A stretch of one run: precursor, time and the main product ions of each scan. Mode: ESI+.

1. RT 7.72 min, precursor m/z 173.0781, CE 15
• 159.0927 — 100;
• 117.0603 — 83;
• 158.0735 — 83;
• 103.0527 — 69

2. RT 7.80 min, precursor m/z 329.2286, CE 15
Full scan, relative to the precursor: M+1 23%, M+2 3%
• 181.1052 — 100;
• 177.1268 — 52;
• 119.0863 — 43;
• 251.1530 — 41;
• 245.0518 — 40;
• 274.1594 — 39;
• 291.0582 — 39;
• 126.0368 — 36;
• 284.2895 — 35;
• 315.2243 — 35;
• 226.0475 — 33;
• 208.1003 — 31;
• 258.0319 — 28;
• 198.1014 — 25;
• 201.0590 — 25;
• 240.0684 — 25;
• 227.0930 — 24;
• 199.8925 — 21;
• 291.1589 — 20;
• 157.9754 — 19;
• 250.9044 — 19

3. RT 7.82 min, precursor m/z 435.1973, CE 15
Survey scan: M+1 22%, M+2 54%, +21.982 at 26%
• 259.1671 — 100;
• 399.3026 — 80;
• 300.9387 — 72;
• 372.7060 — 66;
• 167.8785 — 59;
• 156.8142 — 58;
• 206.2240 — 54;
• 367.3322 — 52;
• 219.0721 — 50;
• 354.4241 — 50;
• 408.6821 — 50;
• 149.9958 — 49;
• 232.2540 — 47;
• 109.9030 — 45;
• 213.9638 — 45;
• 365.3404 — 45;
• 206.8490 — 43;
• 283.9825 — 43;
• 140.0888 — 39;
• 345.9569 — 39;
• 414.7273 — 39;
• 425.4615 — 39;
• 103.1081 — 38;
• 183.9993 — 38;
• 279.7458 — 38;
• 288.0243 — 38;
• 323.9250 — 38;
• 408.2020 — 38;
• 123.9452 — 37;
• 127.9723 — 37;
• 311.7732 — 37;
• 276.0844 — 36;
• 290.1208 — 36;
• 344.8139 — 36;
• 109.8560 — 35;
• 109.9126 — 35

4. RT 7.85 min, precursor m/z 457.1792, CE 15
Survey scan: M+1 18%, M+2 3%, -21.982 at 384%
• 128.9529 — 100;
• 413.2530 — 61;
• 356.4268 — 59;
• 421.7569 — 52;
• 326.8438 — 46;
• 340.9307 — 46;
• 413.2719 — 46;
• 105.0690 — 35;
• 249.0154 — 34;
• 356.7601 — 34;
• 272.8651 — 30;
• 415.0430 — 30;
• 180.9567 — 29;
• 397.7984 — 29;
• 175.0777 — 27;
• 411.7481 — 27;
• 418.1902 — 27

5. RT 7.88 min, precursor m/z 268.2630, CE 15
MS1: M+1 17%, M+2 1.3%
• 268.2634 — 100;
• 225.9169 — 10;
• 182.0640 — 6;
• 238.8516 — 6;
• 186.0680 — 6;
• 163.0244 — 5;
• 212.2082 — 5;
• 202.1091 — 5;
• 157.0852 — 5;
• 228.7421 — 5;
• 171.9587 — 5;
• 260.2021 — 4;
• 127.0102 — 4;
• 204.2264 — 4;
• 219.9503 — 4;
• 200.7804 — 4;
• 144.0414 — 4;
• 207.0943 — 4;
• 210.2419 — 4;
• 265.7031 — 4;
• 223.8149 — 3;
• 182.8280 — 3;
• 216.7479 — 3;
• 166.9135 — 3;
• 192.0921 — 3;
• 238.2104 — 3;
• 160.7967 — 3;
• 198.8711 — 3;
• 124.9571 — 3;
• 181.0755 — 3;
• 211.8602 — 3;
• 247.8749 — 3;
• 119.0586 — 3;
• 136.9387 — 3;
• 163.9716 — 3;
• 191.8303 — 3

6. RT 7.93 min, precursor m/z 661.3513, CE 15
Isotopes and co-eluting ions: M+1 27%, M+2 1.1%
• 322.8658 — 100;
• 410.7669 — 81;
• 526.2126 — 63;
• 464.7737 — 51;
• 349.1689 — 44;
• 527.2260 — 44;
• 466.9386 — 43;
• 384.2214 — 40;
• 412.8915 — 40;
• 164.9216 — 38;
• 422.8091 — 35;
• 621.0494 — 35;
• 313.8836 — 34;
• 487.8292 — 32;
• 344.8523 — 31;
• 616.9334 — 31;
• 620.8807 — 31;
• 661.3561 — 29;
• 405.8156 — 28;
• 462.0876 — 28;
• 492.9976 — 28;
• 383.1853 — 26;
• 439.1974 — 26;
• 626.9786 — 26;
• 600.8947 — 25;
• 201.0848 — 24;
• 306.8257 — 24;
• 501.9333 — 24;
• 570.0897 — 24;
• 388.8497 — 22;
• 404.7799 — 22;
• 454.7238 — 22;
• 464.7438 — 22;
• 184.8851 — 21;
• 370.8347 — 21;
• 483.0789 — 21

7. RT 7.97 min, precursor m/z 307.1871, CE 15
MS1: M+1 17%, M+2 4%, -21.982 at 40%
• 307.1860 — 100;
• 265.1902 — 43;
• 229.0795 — 34;
• 147.9022 — 26;
• 159.0803 — 26;
• 240.1111 — 24;
• 257.1377 — 22;
• 199.9200 — 20;
• 105.0366 — 19

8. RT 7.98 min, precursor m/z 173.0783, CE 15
• 128.4234 — 100

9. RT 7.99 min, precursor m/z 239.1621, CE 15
• 154.0649 — 100;
• 153.0943 — 88;
• 198.0921 — 88;
• 159.1168 — 79;
• 226.1554 — 79;
• 223.1207 — 71;
• 157.8903 — 67

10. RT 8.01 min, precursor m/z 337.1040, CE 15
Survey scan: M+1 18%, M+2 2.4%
• 195.0709 — 100;
• 119.0658 — 69;
• 144.8538 — 64;
• 225.0258 — 61;
• 206.8171 — 51;
• 310.8779 — 49;
• 144.8289 — 48;
• 302.8649 — 48;
• 154.8492 — 46;
• 143.0805 — 44;
• 209.1204 — 44;
• 300.2046 — 42;
• 335.0469 — 41;
• 252.7307 — 40;
• 316.0475 — 39;
• 158.0948 — 38;
• 176.1392 — 38;
• 214.1413 — 38;
• 272.6955 — 36;
• 247.8379 — 35;
• 219.7706 — 33;
• 219.9592 — 33;
• 171.0848 — 32;
• 337.1000 — 32;
• 211.9312 — 31;
• 273.0186 — 31;
• 227.8935 — 29;
• 264.2190 — 29;
• 322.9552 — 29;
• 172.9692 — 28;
• 202.9310 — 28;
• 271.3286 — 28;
• 283.9156 — 28;
• 142.9942 — 28;
• 140.8280 — 28;
• 236.7381 — 27

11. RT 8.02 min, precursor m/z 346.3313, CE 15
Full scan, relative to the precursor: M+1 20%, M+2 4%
• 159.8692 — 100;
• 314.8923 — 78;
• 256.8300 — 69;
• 223.7408 — 59;
• 283.1667 — 59;
• 191.9181 — 53;
• 299.3140 — 51;
• 332.6806 — 51;
• 259.1430 — 45;
• 150.9853 — 43;
• 259.2752 — 41;
• 334.3090 — 39;
• 233.1081 — 37;
• 258.1713 — 37;
• 279.7415 — 37;
• 298.3080 — 37;
• 247.2619 — 35;
• 308.8518 — 35;
• 333.8950 — 33;
• 211.8373 — 27

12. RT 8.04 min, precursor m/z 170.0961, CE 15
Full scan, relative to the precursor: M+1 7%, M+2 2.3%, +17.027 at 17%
• 151.0549 — 100;
• 170.0989 — 96;
• 127.0547 — 83;
• 168.0830 — 64;
• 152.0612 — 60

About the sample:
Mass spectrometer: Waters SYNAPT G2-S
